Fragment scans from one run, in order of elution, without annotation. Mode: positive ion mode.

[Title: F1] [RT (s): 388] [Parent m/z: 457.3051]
n  m/z  intensidade
1  114.845  125
2  131.880  139
3  155.914  139
4  172.942  999
5  257.278  22
6  399.223  324
7  439.022  37

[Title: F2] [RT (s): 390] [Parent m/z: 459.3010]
n  m/z  intensidade
1  116.954  114
2  133.930  84
3  157.993  140
4  173.097  70
5  174.051  49
6  174.943  999
7  329.194  36
8  391.060  42
9  398.720  24
10  401.228  447
11  414.910  20
12  441.101  31

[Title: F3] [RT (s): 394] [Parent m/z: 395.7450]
n  m/z  intensidade
1  139.000  48
2  185.132  105
3  209.124  150
4  297.273  35
5  309.950  84
6  311.140  111
7  324.182  39
8  327.117  487
9  327.919  561
10  335.040  141
11  338.137  133
12  349.816  149
13  352.042  74
14  353.682  91
15  360.273  40
16  377.297  999
17  378.389  266

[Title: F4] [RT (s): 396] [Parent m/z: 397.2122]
n  m/z  intensidade
1  148.992  68
2  257.136  31
3  261.142  50
4  271.165  82
5  297.954  40
6  301.263  53
7  312.111  98
8  329.266  999
9  331.224  30
10  338.928  133
11  351.405  29
12  355.066  98
13  359.226  30
14  365.128  33
15  379.375  333
16  388.413  34

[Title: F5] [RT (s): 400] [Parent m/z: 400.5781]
n  m/z  intensidade
1  157.043  86
2  174.924  165
3  188.036  117
4  189.075  170
5  190.958  86
6  237.135  94
7  269.702  213
8  285.139  91
9  297.143  83
10  298.096  121
11  311.331  758
12  326.905  201
13  331.997  215
14  333.047  108
15  340.213  371
16  364.161  201
17  382.137  999
18  383.061  664

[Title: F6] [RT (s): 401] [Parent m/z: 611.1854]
n  m/z  intensidade
1  184.149  45
2  220.957  104
3  222.227  102
4  267.141  162
5  267.930  89
6  273.005  40
7  282.027  100
8  311.359  108
9  354.972  999
10  356.055  838
11  371.953  148
12  526.087  52
13  543.024  94
14  551.107  77
15  577.906  115
16  593.058  304
17  593.676  64
18  594.349  92

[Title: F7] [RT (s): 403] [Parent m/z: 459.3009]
n  m/z  intensidade
1  116.979  113
2  133.060  23
3  133.961  117
4  157.975  132
5  173.020  77
6  174.131  47
7  174.933  999
8  329.281  48
9  390.899  38
10  401.189  450
11  403.036  36
12  441.250  27

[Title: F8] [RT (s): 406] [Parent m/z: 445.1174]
n  m/z  intensidade
1  341.042  144
2  360.091  22
3  376.867  24
4  427.122  119
5  428.181  34
6  428.972  999

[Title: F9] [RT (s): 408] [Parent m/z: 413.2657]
n  m/z  intensidade
1  189.043  147
2  276.863  25
3  301.135  999
4  318.317  21
5  344.925  190
6  352.680  22
7  355.030  133
8  377.275  44
9  395.360  136
10  404.323  33

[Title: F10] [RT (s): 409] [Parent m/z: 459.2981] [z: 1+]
n  m/z  intensidade
1  114.964  21
2  116.857  191
3  133.884  117
4  158.007  102
5  172.996  67
6  174.080  37
7  174.925  999
8  329.278  65
9  390.927  32
10  401.190  444
11  403.355  23
12  441.103  34

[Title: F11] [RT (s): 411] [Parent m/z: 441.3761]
n  m/z  intensidade
1  129.091  144
2  229.000  96
3  270.952  47
4  286.961  66
5  315.280  187
6  329.168  111
7  341.192  294
8  369.109  999
9  373.140  66
10  385.333  65
11  395.081  58
12  396.898  178
13  398.769  60
14  399.273  142
15  400.401  266
16  412.228  57
17  423.171  668
18  425.093  65

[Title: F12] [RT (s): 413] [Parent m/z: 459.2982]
n  m/z  intensidade
1  116.943  120
2  133.951  104
3  157.886  156
4  172.997  64
5  174.060  43
6  174.917  999
7  191.031  21
8  329.259  28
9  390.936  35
10  401.199  371
11  403.214  37
12  441.088  38
13  442.085  22

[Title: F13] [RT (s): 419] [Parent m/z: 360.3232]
n  m/z  intensidade
1  166.132  200
2  214.000  53
3  275.045  139
4  276.000  78
5  291.955  128
6  293.178  220
7  299.958  138
8  302.037  126
9  303.136  126
10  332.182  66
11  342.159  999
12  344.324  117

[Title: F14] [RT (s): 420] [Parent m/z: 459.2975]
n  m/z  intensidade
1  116.855  140
2  133.995  163
3  157.870  121
4  172.959  53
5  173.890  53
6  174.911  999
7  329.328  21
8  391.137  24
9  401.179  416
10  441.120  23

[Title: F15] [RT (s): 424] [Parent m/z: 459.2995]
n  m/z  intensidade
1  116.857  156
2  133.883  120
3  157.894  178
4  173.033  82
5  173.954  54
6  174.941  999
7  329.396  33
8  401.223  364
9  417.167  21
10  440.933  43

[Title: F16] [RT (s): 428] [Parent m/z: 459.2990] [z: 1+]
n  m/z  intensidade
1  116.957  133
2  133.988  81
3  157.983  99
4  173.031  69
5  174.031  33
6  174.919  999
7  329.294  40
8  390.884  42
9  401.190  396
10  417.459  24
11  441.366  37

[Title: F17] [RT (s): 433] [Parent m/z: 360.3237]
n  m/z  intensidade
1  133.851  131
2  177.000  49
3  204.000  66
4  225.233  135
5  228.227  111
6  248.220  123
7  272.235  107
8  275.179  189
9  292.047  698
10  292.909  54
11  299.908  170
12  302.091  54
13  315.200  161
14  315.828  185
15  328.277  226
16  342.113  999

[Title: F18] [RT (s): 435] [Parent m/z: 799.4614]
n  m/z  intensidade
1  219.091  53
2  272.818  74
3  309.234  122
4  605.767  168
5  672.777  175
6  730.958  487
7  740.455  57
8  752.179  211
9  772.056  160
10  781.337  999

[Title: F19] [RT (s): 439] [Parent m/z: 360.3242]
n  m/z  intensidade
1  263.328  90
2  274.091  42
3  274.906  179
4  276.091  36
5  289.000  132
6  292.870  353
7  305.272  260
8  318.182  36
9  328.000  46
10  342.050  999
11  342.822  251

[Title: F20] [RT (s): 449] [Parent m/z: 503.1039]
n  m/z  intensidade
1  221.083  143
2  280.974  999
3  298.937  34
4  341.061  51
5  415.112  246
6  446.155  39
7  447.129  32
8  485.221  76
9  494.409  20

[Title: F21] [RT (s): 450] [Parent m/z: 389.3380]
n  m/z  intensidade
1  263.041  115
2  276.909  55
3  301.221  136
4  305.000  63
5  320.969  484
6  329.316  152
7  330.687  163
8  331.309  126
9  343.173  236
10  345.007  214
11  368.953  180
12  371.138  999
13  372.182  70

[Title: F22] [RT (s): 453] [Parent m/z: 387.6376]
n  m/z  intensidade
1  133.091  25
2  221.041  51
3  250.818  22
4  256.310  70
5  258.122  274
6  302.820  113
7  318.194  118
8  319.994  83
9  321.039  58
10  329.677  53
11  341.730  113
12  343.831  254
13  369.122  999
14  370.221  159

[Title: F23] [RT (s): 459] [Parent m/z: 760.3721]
n  m/z  intensidade
1  249.097  209
2  267.273  55
3  281.133  999
4  283.083  526
5  342.952  201
6  345.182  60
7  503.002  348
8  504.990  306
9  616.273  75
10  619.581  114
11  624.091  65
12  633.455  60
13  678.182  57
14  691.921  308
15  729.328  151
16  741.745  184
17  742.510  194
18  748.147  161

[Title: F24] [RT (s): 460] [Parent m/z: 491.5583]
n  m/z  intensidade
1  239.207  475
2  312.000  60
3  379.133  103
4  385.224  151
5  402.087  519
6  403.083  999
7  405.684  98
8  406.856  162
9  408.994  454
10  422.912  798
11  434.308  129
12  435.118  577
13  444.956  104
14  446.001  152
15  446.501  129
16  472.865  793
17  473.531  646
18  474.273  66

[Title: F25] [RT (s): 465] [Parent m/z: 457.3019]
n  m/z  intensidade
1  114.956  55
2  155.991  228
3  172.976  999
4  189.091  27
5  243.818  29
6  287.313  75
7  329.000  32
8  349.364  33
9  371.688  72
10  387.781  83
11  388.814  297
12  397.041  61
13  399.225  470
14  435.273  28
15  438.727  159
16  439.268  557

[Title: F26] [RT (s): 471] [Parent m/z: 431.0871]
n  m/z  intensidade
1  164.002  47
2  165.124  55
3  166.034  45
4  175.091  58
5  216.998  30
6  254.919  28
7  281.228  27
8  311.169  415
9  341.043  121
10  341.958  190
11  343.032  999
12  360.267  26
13  363.036  203
14  371.253  28
15  373.087  79
16  403.325  37
17  412.221  26
18  413.078  214

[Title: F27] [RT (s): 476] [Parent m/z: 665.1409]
n  m/z  intensidade
1  152.870  110
2  227.189  219
3  309.138  83
4  353.141  108
5  528.878  371
6  535.048  101
7  547.125  104
8  580.773  111
9  596.471  193
10  597.492  111
11  602.684  142
12  608.603  363
13  612.823  162
14  618.667  192
15  639.500  84
16  646.594  78
17  647.310  999
18  648.487  220

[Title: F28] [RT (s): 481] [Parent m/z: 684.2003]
n  m/z  intensidade
1  267.091  24
2  341.012  268
3  355.028  138
4  414.415  23
5  418.049  21
6  428.960  999
7  444.916  53
8  576.684  22
9  586.491  22
10  637.413  20
11  652.413  29
12  665.863  27
13  666.451  33

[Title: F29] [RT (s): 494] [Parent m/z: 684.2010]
n  m/z  intensidade
1  206.953  24
2  221.202  44
3  250.963  28
4  281.100  42
5  340.965  436
6  355.030  266
7  400.399  24
8  428.952  999
9  445.162  58
10  584.407  27
11  598.951  22
12  607.582  23
13  622.197  48
14  638.042  43
15  647.406  24
16  666.290  54
17  666.960  99
18  667.586  23

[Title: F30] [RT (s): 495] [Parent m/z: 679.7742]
n  m/z  intensidade
1  388.223  142
2  423.681  119
3  443.142  161
4  572.909  84
5  611.627  191
6  618.636  73
7  621.545  61
8  631.052  132
9  649.324  121
10  659.583  154
11  661.334  758
12  662.064  999
13  665.727  51

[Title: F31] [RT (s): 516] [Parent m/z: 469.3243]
n  m/z  intensidade
1  227.005  188
2  327.683  99
3  329.250  999
4  332.693  94
5  368.182  38
6  383.818  50
7  395.418  83
8  400.845  643
9  402.048  77
10  409.182  55
11  422.818  47
12  424.870  97
13  426.113  254
14  427.288  171
15  433.189  145
16  450.993  487
17  451.520  358
18  452.364  34

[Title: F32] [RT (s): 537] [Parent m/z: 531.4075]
n  m/z  intensidade
1  169.091  79
2  185.043  61
3  191.134  50
4  213.224  63
5  273.141  807
6  291.219  234
7  345.204  999
8  360.195  108
9  394.909  32
10  424.217  54
11  462.973  200
12  464.122  76
13  473.236  73
14  484.773  43
15  486.740  140
16  512.852  413
17  513.595  338
18  521.678  55

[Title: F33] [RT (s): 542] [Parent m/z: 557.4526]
n  m/z  intensidade
1  137.051  69
2  171.049  25
3  191.142  30
4  199.145  33
5  205.134  27
6  213.257  64
7  283.125  273
8  301.193  159
9  303.142  26
10  315.327  23
11  372.144  31
12  404.688  33
13  408.497  42
14  464.736  45
15  489.136  33
16  521.780  26
17  539.434  999
18  540.323  134

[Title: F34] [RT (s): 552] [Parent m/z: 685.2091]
n  m/z  intensidade
1  221.136  66
2  226.222  31
3  255.227  49
4  341.092  197
5  341.979  236
6  355.136  158
7  356.106  188
8  429.114  355
9  430.042  999
10  468.406  38
11  569.859  38
12  579.500  30
13  617.857  30
14  667.373  233
15  676.288  82

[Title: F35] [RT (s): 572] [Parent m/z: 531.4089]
n  m/z  intensidade
1  185.082  33
2  271.867  21
3  273.156  414
4  275.005  54
5  291.125  233
6  345.206  999
7  360.264  32
8  442.863  45
9  462.895  66
10  512.501  22
11  513.177  399

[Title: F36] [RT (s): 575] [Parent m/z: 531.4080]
n  m/z  intensidade
1  123.050  21
2  167.003  31
3  177.135  25
4  184.939  33
5  273.067  519
6  291.139  144
7  317.187  33
8  345.091  999
9  451.227  27
10  462.856  64
11  464.181  58
12  470.975  38
13  473.228  28
14  486.370  28
15  513.002  324

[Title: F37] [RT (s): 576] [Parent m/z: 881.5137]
n  m/z  intensidade
1  282.926  178
2  445.168  68
3  552.414  31
4  553.686  63
5  595.494  26
6  599.595  26
7  621.551  396
8  681.580  32
9  695.597  28
10  696.442  999
11  744.404  31
12  754.407  22
13  793.591  36
14  794.594  74
15  796.498  33

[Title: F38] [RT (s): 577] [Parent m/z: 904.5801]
n  m/z  intensidade
1  287.084  999
2  299.909  56
3  437.182  73
4  585.364  73
5  599.602  929
6  605.091  55
7  719.679  386
8  816.486  340
9  817.565  298
10  833.818  53
11  841.140  135
12  882.091  59
13  884.455  61
14  886.818  63

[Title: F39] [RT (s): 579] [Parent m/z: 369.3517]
n  m/z  intensidade
1  135.104  527
2  147.097  439
3  149.098  406
4  161.034  660
5  174.997  368
6  189.128  451
7  203.193  423
8  215.116  334
9  219.173  257
10  229.141  388
11  233.140  354
12  243.224  999
13  257.224  449
14  259.244  358
15  273.200  299
16  280.963  242
17  287.248  395
18  327.029  430

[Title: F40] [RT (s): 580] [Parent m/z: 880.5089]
n  m/z  intensidade
1  292.990  31
2  385.284  28
3  695.391  999
4  782.603  157
5  793.345  174
6  835.960  26

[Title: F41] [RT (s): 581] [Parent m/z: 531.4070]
n  m/z  intensidade
1  167.200  88
2  184.988  26
3  273.135  492
4  290.781  127
5  291.288  75
6  345.119  999
7  381.040  21
8  462.894  58
9  484.732  27
10  486.461  21
11  492.736  31
12  496.364  27
13  512.964  430
14  513.571  180
15  514.315  22
16  519.745  47

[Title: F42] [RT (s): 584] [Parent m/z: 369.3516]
n  m/z  intensidade
1  135.114  457
2  147.025  563
3  149.093  416
4  161.059  749
5  175.097  412
6  189.125  429
7  203.099  510
8  215.186  514
9  219.169  225
10  229.182  279
11  233.249  486
12  243.124  999
13  257.169  580
14  259.286  453
15  273.158  378
16  281.126  247
17  287.134  408
18  327.100  278

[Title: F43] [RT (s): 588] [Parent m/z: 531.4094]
n  m/z  intensidade
1  166.931  54
2  185.112  36
3  240.990  20
4  255.254  24
5  264.273  30
6  273.080  539
7  291.123  206
8  345.117  999
9  415.352  22
10  450.002  20
11  463.024  70
12  486.418  29
13  513.188  319

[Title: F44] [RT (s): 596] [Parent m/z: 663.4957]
n  m/z  intensidade
1  266.321  103
2  292.182  140
3  491.769  84
4  551.310  123
5  565.636  36
6  575.504  83
7  594.852  292
8  600.678  89
9  605.397  95
10  607.346  999
11  618.317  168
12  619.358  192
13  620.455  35
14  644.818  36
15  645.455  46

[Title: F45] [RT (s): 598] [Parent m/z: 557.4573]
n  m/z  intensidade
1  136.939  105
2  159.028  29
3  191.130  37
4  199.046  21
5  205.110  29
6  213.226  44
7  255.216  38
8  283.206  308
9  301.235  254
10  488.976  69
11  539.341  999
12  540.201  39

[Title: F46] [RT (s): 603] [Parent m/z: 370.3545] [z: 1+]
n  m/z  intensidade
1  135.122  624
2  147.077  753
3  149.013  436
4  161.020  781
5  175.145  449
6  203.201  444
7  215.141  479
8  216.165  393
9  229.208  508
10  233.198  398
11  243.132  999
12  244.216  741
13  257.246  465
14  258.235  458
15  259.248  455
16  273.167  415
17  274.283  421
18  287.251  440

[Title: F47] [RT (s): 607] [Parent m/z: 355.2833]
n  m/z  intensidade
1  95.069  164
2  109.052  86
3  126.961  391
4  137.101  93
5  154.981  440
6  266.951  999
7  268.028  44
8  280.918  61
9  284.886  116
10  286.947  29
11  296.868  28
12  308.906  33
13  337.029  53
14  339.056  38

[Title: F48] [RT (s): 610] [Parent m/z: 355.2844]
n  m/z  intensidade
1  85.005  31
2  95.034  130
3  126.963  386
4  137.099  49
5  155.010  426
6  219.168  24
7  266.941  999
8  267.939  48
9  268.916  46
10  281.171  23
11  284.959  40
12  319.126  21
13  337.249  65
14  339.100  57

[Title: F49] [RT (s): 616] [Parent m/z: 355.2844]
n  m/z  intensidade
1  95.053  138
2  109.049  77
3  126.965  317
4  136.990  59
5  154.970  396
6  266.948  999
7  268.092  20
8  285.043  84
9  337.137  51
10  339.095  42

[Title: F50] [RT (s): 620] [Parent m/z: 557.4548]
n  m/z  intensidade
1  137.046  127
2  163.048  24
3  191.064  49
4  213.089  20
5  265.283  29
6  283.136  545
7  301.161  201
8  343.111  39
9  488.878  45
10  499.566  32
11  510.991  22
12  538.877  88
13  539.400  999
14  540.217  39

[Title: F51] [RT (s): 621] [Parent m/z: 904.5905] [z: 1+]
n  m/z  intensidade
1  545.364  56
2  599.476  999
3  768.771  101
4  784.591  277
5  808.455  55
6  817.335  470
7  818.491  163
8  836.733  335
9  863.964  168
10  890.310  197

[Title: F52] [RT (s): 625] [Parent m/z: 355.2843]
n  m/z  intensidade
1  81.104  32
2  94.966  224
3  109.051  58
4  126.985  452
5  137.087  52
6  154.954  622
7  266.955  999
8  268.093  24
9  281.113  34
10  284.880  68
11  286.767  23
12  337.037  87
13  339.004  69

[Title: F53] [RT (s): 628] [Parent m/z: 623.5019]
n  m/z  intensidade
1  145.179  85
2  167.176  213
3  169.125  177
4  171.180  130
5  173.143  166
6  185.159  198
7  191.179  111
8  197.066  117
9  199.181  79
10  209.094  132
11  211.106  122
12  223.229  123
13  289.051  82
14  313.282  999
15  567.382  306
16  588.226  69
17  604.718  172
18  605.641  179

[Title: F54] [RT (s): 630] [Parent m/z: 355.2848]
n  m/z  intensidade
1  81.046  29
2  95.043  162
3  109.090  43
4  127.046  421
5  137.162  61
6  154.993  418
7  266.929  999
8  268.056  47
9  281.078  28
10  284.937  78
11  287.185  22
12  337.136  75
13  339.059  39

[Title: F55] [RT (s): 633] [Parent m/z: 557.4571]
n  m/z  intensidade
1  135.080  42
2  137.019  127
3  157.001  35
4  173.099  103
5  191.151  123
6  205.152  49
7  209.251  35
8  213.199  78
9  259.092  28
10  283.255  632
11  299.322  20
12  301.289  263
13  488.989  26
14  539.407  999
15  540.347  103

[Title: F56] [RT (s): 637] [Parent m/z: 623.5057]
n  m/z  intensidade
1  159.004  103
2  168.999  127
3  170.957  190
4  173.143  166
5  181.184  159
6  185.186  206
7  203.070  231
8  211.190  141
9  239.194  184
10  246.264  129
11  251.167  146
12  313.333  999
13  337.368  104
14  365.131  106
15  367.312  236
16  554.985  205
17  567.411  285
18  605.649  126

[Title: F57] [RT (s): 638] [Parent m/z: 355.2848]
n  m/z  intensidade
1  95.055  86
2  109.114  29
3  126.958  236
4  137.136  23
5  155.096  219
6  266.950  999
7  268.041  38
8  281.124  80
9  285.006  115
10  287.024  53
11  309.028  31
12  312.018  31
13  337.144  53
14  339.038  58
15  340.065  27

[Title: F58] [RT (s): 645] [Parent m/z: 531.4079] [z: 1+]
n  m/z  intensidade
1  122.843  48
2  168.943  23
3  184.237  22
4  184.839  37
5  263.191  23
6  273.107  541
7  290.970  212
8  345.133  999
9  462.802  51
10  463.952  42
11  486.230  23
12  512.331  53
13  513.156  353

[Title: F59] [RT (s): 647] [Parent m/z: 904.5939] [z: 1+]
n  m/z  intensidade
1  286.979  900
2  288.003  232
3  305.778  75
4  313.191  144
5  330.909  32
6  343.319  81
7  438.413  74
8  510.185  108
9  599.536  999
10  723.455  38
11  745.545  41
12  784.636  32
13  814.688  63
14  817.230  81
15  818.000  38
16  836.384  325
17  859.230  60
18  881.192  122

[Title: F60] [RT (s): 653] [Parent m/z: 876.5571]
n  m/z  intensidade
1  620.134  64
2  716.322  67
3  720.506  78
4  739.818  31
5  788.642  184
6  789.592  191
7  791.727  32
8  808.555  999
9  812.416  73
10  817.440  214
11  829.953  347
12  858.637  264

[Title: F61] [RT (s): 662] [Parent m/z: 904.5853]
n  m/z  intensidade
1  287.032  607
2  313.272  205
3  438.137  55
4  599.456  999
5  640.732  73
6  678.765  68
7  817.602  119
8  836.088  69
9  836.589  290
10  858.273  28
11  886.141  53
12  886.952  41

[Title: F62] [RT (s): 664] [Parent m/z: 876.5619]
n  m/z  intensidade
1  276.958  101
2  473.364  29
3  495.545  27
4  576.237  67
5  602.687  70
6  603.727  28
7  673.364  38
8  691.364  29
9  789.320  76
10  808.603  999
11  816.596  56
12  817.545  222
13  818.279  56
14  858.717  132

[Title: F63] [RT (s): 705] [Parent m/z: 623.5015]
n  m/z  intensidade
1  145.143  132
2  153.087  90
3  155.005  103
4  157.118  166
5  171.145  193
6  173.093  109
7  183.021  125
8  195.045  109
9  199.121  189
10  213.046  149
11  227.253  171
12  235.164  93
13  239.038  235
14  313.319  999
15  337.296  193
16  339.279  89
17  567.250  370
18  605.791  104

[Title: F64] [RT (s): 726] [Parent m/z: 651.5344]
n  m/z  intensidade
1  155.106  98
2  157.147  65
3  159.147  64
4  161.169  67
5  169.066  161
6  171.147  108
7  173.097  86
8  181.046  118
9  183.188  92
10  185.066  138
11  197.127  78
12  199.142  75
13  211.167  119
14  227.147  184
15  253.195  62
16  340.316  79
17  341.318  999
18  507.369  99

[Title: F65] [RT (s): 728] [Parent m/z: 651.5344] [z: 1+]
n  m/z  intensidade
1  155.047  93
2  157.089  118
3  169.215  95
4  171.084  95
5  181.113  124
6  183.134  97
7  185.135  102
8  187.166  102
9  195.144  131
10  197.103  174
11  211.141  152
12  227.202  194
13  239.140  82
14  267.158  118
15  341.271  999
16  367.356  116
17  369.401  94
18  633.344  103

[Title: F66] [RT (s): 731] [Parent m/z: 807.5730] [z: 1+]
n  m/z  intensidade
1  184.075  999
2  185.174  143
3  373.356  49
4  480.449  27
5  481.285  45
6  483.142  21
7  487.354  104
8  551.687  23
9  552.271  278
10  622.498  22
11  666.138  33
12  666.682  30
13  702.682  34
14  706.049  29
15  720.587  28
16  749.219  22
17  765.500  103
18  789.691  77

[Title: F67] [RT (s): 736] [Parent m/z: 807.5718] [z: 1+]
n  m/z  intensidade
1  184.005  999
2  185.085  143
3  373.272  36
4  480.357  118
5  487.263  141
6  509.219  42
7  552.280  302
8  720.678  41
9  748.270  30
10  749.004  57
11  754.959  30
12  760.677  26
13  764.188  40
14  765.495  103
15  789.835  35

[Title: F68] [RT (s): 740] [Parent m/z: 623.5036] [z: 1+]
n  m/z  intensidade
1  157.068  151
2  159.155  104
3  167.058  87
4  169.102  151
5  171.124  232
6  181.079  86
7  183.135  212
8  185.039  124
9  197.235  89
10  199.116  160
11  201.086  112
12  221.195  67
13  225.230  131
14  239.203  106
15  313.205  999
16  511.274  115
17  567.328  400
18  605.225  75

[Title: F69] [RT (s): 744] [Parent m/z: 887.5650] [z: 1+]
n  m/z  intensidade
1  283.235  272
2  340.945  83
3  463.000  38
4  557.545  31
5  605.636  27
6  624.364  33
7  627.372  999
8  702.565  246
9  762.592  67
10  802.545  28
11  811.636  29
12  816.545  46
13  819.643  262
14  826.391  60
15  827.091  31
16  829.451  130
17  841.818  27
18  869.545  35

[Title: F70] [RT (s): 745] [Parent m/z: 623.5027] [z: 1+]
n  m/z  intensidade
1  159.086  146
2  161.106  118
3  169.069  193
4  171.125  154
5  173.098  98
6  181.111  163
7  185.016  176
8  194.947  96
9  201.161  115
10  212.985  126
11  225.010  107
12  239.086  155
13  251.227  100
14  311.323  99
15  313.190  999
16  462.462  129
17  567.298  350
18  605.571  109

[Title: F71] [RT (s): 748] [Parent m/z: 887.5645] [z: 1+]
n  m/z  intensidade
1  237.044  54
2  283.203  141
3  305.311  57
4  341.360  80
5  343.370  159
6  419.421  52
7  530.041  55
8  546.455  30
9  602.672  52
10  626.958  59
11  627.594  999
12  632.000  21
13  650.765  47
14  819.596  148
15  829.387  113
16  868.909  21

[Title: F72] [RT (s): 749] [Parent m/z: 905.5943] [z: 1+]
n  m/z  intensidade
1  793.412  150
2  794.455  52
3  799.909  44
4  818.485  765
5  820.690  109
6  837.564  999
7  845.085  206
8  847.501  128
9  861.273  56

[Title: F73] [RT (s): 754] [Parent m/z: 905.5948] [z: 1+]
n  m/z  intensidade
1  453.273  29
2  542.673  87
3  678.224  60
4  778.488  70
5  798.455  29
6  817.498  92
7  818.318  172
8  837.041  58
9  837.589  999
10  845.133  58
11  859.420  68
12  886.727  27
13  887.555  193

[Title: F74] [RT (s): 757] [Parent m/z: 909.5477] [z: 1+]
n  m/z  intensidade
1  282.920  317
2  341.382  37
3  625.241  27
4  627.468  105
5  649.438  999
6  667.569  28

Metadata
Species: Mus musculus
Instrument: LTQ-FT Thermo Scientific
This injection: treatment: fed normal chow diet; genotype: wild type; material: hepatocyte lipid droplets; method: TG positive mode LC-MS, LTQ ion trap
Dataset: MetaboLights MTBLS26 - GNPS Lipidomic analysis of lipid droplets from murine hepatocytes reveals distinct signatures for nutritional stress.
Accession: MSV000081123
